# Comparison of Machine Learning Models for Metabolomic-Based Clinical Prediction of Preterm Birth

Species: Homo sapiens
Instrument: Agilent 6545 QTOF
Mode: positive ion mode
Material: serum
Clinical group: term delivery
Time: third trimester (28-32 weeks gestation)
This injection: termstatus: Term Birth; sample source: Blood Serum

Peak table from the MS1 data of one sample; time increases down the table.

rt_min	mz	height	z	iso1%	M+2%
2.93	227.125	5.2e2	-	-	-
2.94	102.092	3.5e3	-	-	-
2.94	164.069	1.6e3	-	-	-
2.94	290.159	9.1e2	-	-	-
2.94	126.091	6.6e2	-	-	-
2.94	172.133	6.2e2	-	-	-
2.94	209.079	1.1e3	-	-	-
2.95	219.054	3.4e3	-	-	-
2.95	107.541	9.5e2	-	-	-
2.95	133.052	8.6e2	-	-	-
2.96	279.075	3.8e3	1	8	-
2.96	117.039	3.2e3	-	-	-
2.96	87.028	1.0e3	-	-	-
2.96	233.078	7.8e2	-	-	-
2.96	96.961	6.7e2	-	-	-
2.96	212.149	6.2e2	-	-	-
2.97	138.053	3.8e3	-	-	-
2.97	181.047	2.7e3	-	-	-
2.97	230.175	5.2e2	-	-	-
2.98	188.032	1.1e3	-	-	-
2.98	125.107	2.9e3	1	11	-
2.98	116.070	2.5e3	-	-	-
2.98	242.100	1.8e3	-	-	-
2.98	273.094	1.4e3	-	-	-
2.98	108.081	1.0e3	-	-	-
2.99	220.118	1.5e3	-	-	-
3.00	228.120	3.7e3	-	-	-
3.00	180.064	1.4e3	-	-	-
3.00	395.178	1.2e3	-	-	-
3.00	101.007	6.3e2	-	-	-
3.01	231.084	2.1e3	-	-	-
3.01	207.024	1.2e3	-	-	-
3.01	249.064	8.3e2	-	-	-
3.01	245.099	3.1e3	1	11	-
3.01	121.521	9.7e2	-	-	-
3.01	130.086	5.3e2	-	-	-
3.02	147.031	1.3e3	-	-	-
3.02	111.044	7.5e2	-	-	-
3.02	309.141	5.9e2	-	-	-
3.03	437.311	1.6e3	1	24	-
3.03	128.071	5.6e2	-	-	-
3.03	84.959	1.8e3	-	-	-
3.03	305.120	1.2e3	-	-	-
3.04	289.125	9.7e2	-	-	-
3.04	173.078	3.5e3	-	-	-
3.04	231.120	1.8e3	-	-	-
3.04	572.340	7.7e2	-	-	-
3.04	187.144	6.4e2	-	-	-
3.05	226.105	2.5e3	-	-	-
3.05	211.144	8.5e2	-	-	-
3.05	218.138	5.8e2	-	-	-
3.05	192.063	7.6e2	-	-	-
3.06	167.068	2.2e3	-	-	-
3.06	254.099	7.6e2	-	-	-
3.06	142.976	6.5e2	-	-	-
3.06	257.099	2.0e3	-	-	-
3.06	215.089	1.1e3	-	-	-
3.06	210.074	6.0e2	-	-	-
3.07	257.149	1.5e3	-	-	-
3.07	279.131	1.3e3	-	-	-
3.07	238.107	1.1e3	-	-	-
3.07	233.070	6.6e2	-	-	-
3.07	95.086	6.6e2	-	-	-
3.07	351.152	5.6e2	-	-	-
3.08	337.172	1.2e3	-	-	-
3.08	190.047	9.1e2	-	-	-
3.08	229.068	3.4e3	1	11	-
3.08	201.074	2.9e3	-	-	-
3.08	271.041	1.1e3	-	-	-
3.08	151.040	1.1e3	-	-	-
3.08	293.147	8.4e2	-	-	-
3.08	156.037	6.6e2	-	-	-
3.09	239.089	2.5e3	-	-	-
3.09	432.223	2.5e3	-	-	-
3.09	130.527	8.8e2	-	-	-
3.09	176.072	8.3e2	-	-	-
3.09	110.012	7.5e2	-	-	-
3.09	163.034	6.6e2	-	-	-
3.09	207.061	5.6e2	-	-	-
3.09	195.063	5.6e2	-	-	-
3.09	465.246	6.3e2	-	-	-
3.09	409.243	5.2e2	-	-	-
3.10	144.102	9.1e2	-	-	-
3.10	169.097	8.6e2	-	-	-
3.11	259.115	8.6e2	-	-	-
3.11	110.060	8.1e2	-	-	-
3.11	244.190	7.6e2	-	-	-
3.12	109.041	6.1e2	-	-	-
3.13	263.080	1.1e3	-	-	-
3.13	129.554	7.5e2	-	-	-
3.13	265.111	7.1e2	-	-	-
3.13	231.170	3.3e3	1	12	-
3.13	155.065	9.2e2	-	-	-
3.15	87.028	1.9e3	-	-	-
3.15	154.077	7.1e2	-	-	-
3.15	170.996	5.6e2	-	-	-
3.15	107.542	1.8e3	-	-	-
3.15	133.052	1.6e3	-	-	-
3.15	124.076	8.3e2	-	-	-
3.15	353.148	6.6e2	-	-	-
